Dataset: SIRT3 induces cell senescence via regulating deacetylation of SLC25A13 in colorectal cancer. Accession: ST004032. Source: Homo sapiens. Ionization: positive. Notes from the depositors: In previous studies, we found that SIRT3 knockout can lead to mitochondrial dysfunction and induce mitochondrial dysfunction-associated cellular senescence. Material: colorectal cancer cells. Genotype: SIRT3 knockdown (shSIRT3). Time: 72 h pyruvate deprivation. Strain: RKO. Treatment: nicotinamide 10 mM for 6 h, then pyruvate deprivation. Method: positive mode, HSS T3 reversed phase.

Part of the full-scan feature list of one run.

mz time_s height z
89.5068 762 4.3e6 -
110.5215 762 3.7e6 -
109.0222 762 3.0e6 -
130.5328 762 2.1e6 -
223.9872 762 1.9e6 -
138.9947 762 1.5e6 -
771.5694 762 1.1e6 2
340.3555 762 1.0e6 1
224.0105 762 9.9e5 -
407.7535 762 9.2e5 2
196.0158 762 8.9e5 -
348.2878 762 8.8e5 -
96.8413 762 8.4e5 -
113.9634 762 8.0e5 -
421.1082 762 7.8e5 -
772.5186 762 7.4e5 1
110.5200 762 7.0e5 -
110.5183 762 6.9e5 -
755.0322 762 6.2e5 -
393.7381 762 5.7e5 -
768.4913 762 5.6e5 1
756.0405 762 5.6e5 1
758.0572 762 4.9e5 1
141.9578 762 4.8e5 -
152.9941 762 4.5e5 -
178.9898 762 4.4e5 -
742.4746 762 4.3e5 1
94.0451 762 4.2e5 -
274.2725 762 4.0e5 -
75.1001 762 3.9e5 -
420.7615 762 3.8e5 -
90.9768 763 3.7e6 -
798.5350 763 2.7e6 1
770.5050 763 1.8e6 1
502.2879 763 1.4e6 1
132.0762 763 1.3e6 -
169.9764 763 1.2e6 -
783.0641 763 1.1e6 1
769.0482 763 1.1e6 1
163.9897 763 1.1e6 -
795.5681 763 1.1e6 2
768.0404 763 8.9e5 -
782.0562 763 8.3e5 -
294.1504 763 8.2e5 -
137.0703 763 8.2e5 -
850.5494 763 7.9e5 -
796.5198 763 6.4e5 1
746.5052 763 6.1e5 1
876.5655 763 5.4e5 -
152.0559 763 5.4e5 -
771.0646 763 5.3e5 -
781.0478 763 5.1e5 -
790.5311 763 5.0e5 1
184.9847 763 4.8e5 -
180.9889 763 4.5e5 -
595.3778 763 4.4e5 -
829.5495 763 4.3e5 -
86.0966 763 3.9e5 -
725.5530 763 1.3e6 1
824.5521 763 1.1e6 1
785.0813 763 6.0e5 -
551.3527 763 5.8e5 -
353.2665 763 4.6e5 -
793.5512 763 4.5e5 -
568.3335 763 3.7e5 -
466.3267 764 9.3e5 1
463.3004 764 8.9e5 -
419.2743 764 6.7e5 -
507.3265 764 6.1e5 -
375.2485 764 3.7e5 -
214.1579 765 9.1e5 -
278.2462 765 5.4e5 -
324.2879 766 2.4e6 1
339.3350 766 5.2e5 -
327.2488 766 4.9e5 -
124.0908 766 4.3e5 -
82.0528 766 4.1e5 -
383.3287 766 3.8e5 -
84.0810 767 3.7e6 -
403.2819 767 3.5e6 1
111.0200 767 2.3e6 -
130.1585 767 1.1e6 -
240.1733 767 1.0e6 -
125.0835 767 7.1e5 -
147.0848 767 6.8e5 -
329.2670 768 2.0e6 1
96.8411 768 7.1e5 -
311.2562 768 6.0e5 -
254.2464 769 6.7e5 -
285.2197 769 4.8e5 -
228.2310 770 1.3e6 -
373.2501 770 3.8e5 -
125.0900 771 2.8e6 -
200.1998 771 1.5e6 -
125.0898 773 4.3e6 -
326.3398 773 3.8e6 1
148.1113 773 6.6e5 -
151.1303 773 6.2e5 -
124.0913 773 4.6e5 -
284.2932 774 4.2e6 1
294.0964 774 1.1e6 -
379.2821 775 4.0e6 1
111.1166 775 7.7e5 -
312.2879 775 5.7e5 -
199.1683 776 2.0e6 -
355.2822 776 1.4e6 -
276.2307 776 5.1e5 -
83.0606 777 5.2e6 -
439.3005 777 4.4e6 1
279.2303 777 3.1e6 1
101.0345 777 1.8e6 -
399.3077 777 8.1e5 -
357.2982 777 5.9e5 -
101.0709 777 5.7e5 -
473.3162 777 4.6e5 -
118.0648 777 4.4e5 -
521.3014 777 4.1e5 -
350.3034 777 4.0e5 -
336.2514 777 3.9e5 -
263.2354 778 5.1e6 1
245.2250 778 1.2e6 -
297.2884 778 3.8e5 -
256.2620 779 5.5e6 1
605.4199 779 1.0e6 1
134.0958 779 8.6e5 -
198.1267 779 4.6e5 -
601.4680 779 3.7e5 -
376.3164 780 3.7e6 1
401.3391 780 2.2e6 1
561.3940 780 1.9e6 1
328.3014 780 1.5e6 1
556.4388 780 1.5e6 1
162.1269 780 8.2e5 -
319.2977 780 8.0e5 -
109.0840 780 7.7e5 -
501.3370 780 3.8e5 -
517.3683 781 2.3e6 1
424.3608 781 1.2e6 1
386.2668 781 5.9e5 -
370.2748 781 5.0e5 -
533.3421 781 4.7e5 -
286.2725 781 3.8e5 -
473.3423 782 2.8e6 1
312.3242 782 2.4e6 1
468.3870 782 1.6e6 1
242.2464 782 1.4e6 -
430.3195 782 7.7e5 -
513.4165 782 4.9e5 -
693.4716 782 4.1e5 -
452.3920 782 3.7e5 -
380.3350 783 9.9e5 1
644.4909 783 5.5e5 1
688.5173 783 4.5e5 -
408.3661 783 3.7e5 -
355.2817 784 1.6e6 1
137.1148 784 8.3e5 -
649.4460 784 7.8e5 1
600.4646 785 8.5e5 -
228.2310 785 3.9e5 -
147.0853 785 6.6e5 -
352.3553 785 4.2e5 -
150.1270 786 5.1e6 -
512.4132 786 1.6e6 -
281.0824 786 1.2e6 1
429.3162 787 3.4e6 -
352.3190 787 2.9e6 1
340.3556 787 2.7e6 1
341.2643 787 1.3e6 -
577.3646 787 1.2e6 1
489.3165 787 5.0e5 -
298.3087 787 3.9e5 -
538.5166 787 3.9e5 -
385.2903 788 2.4e6 1
367.3338 788 6.6e5 -
383.3287 788 3.9e5 -
363.3085 788 3.9e5 -
214.2154 789 4.9e5 -
88.1122 789 4.5e5 -
297.2385 789 4.5e5 -
102.1277 790 3.1e6 1
308.1416 790 2.3e6 -
91.0543 790 4.7e5 -
144.9814 791 6.0e6 -
742.4730 791 4.9e5 -
518.3190 792 4.5e6 1
740.5515 792 2.8e6 1
798.5345 792 2.1e6 1
362.2666 792 1.9e6 -
546.3503 792 1.8e6 -
700.4851 792 1.2e6 1
287.2351 792 1.1e6 -
750.4997 792 1.0e6 1
563.3459 792 9.5e5 -
796.5199 792 7.9e5 1
768.4896 792 7.0e5 1
814.5660 792 6.4e5 1
422.1112 792 5.7e5 -
697.5208 792 5.6e5 -
376.2458 792 5.6e5 -
788.5493 792 5.5e5 -
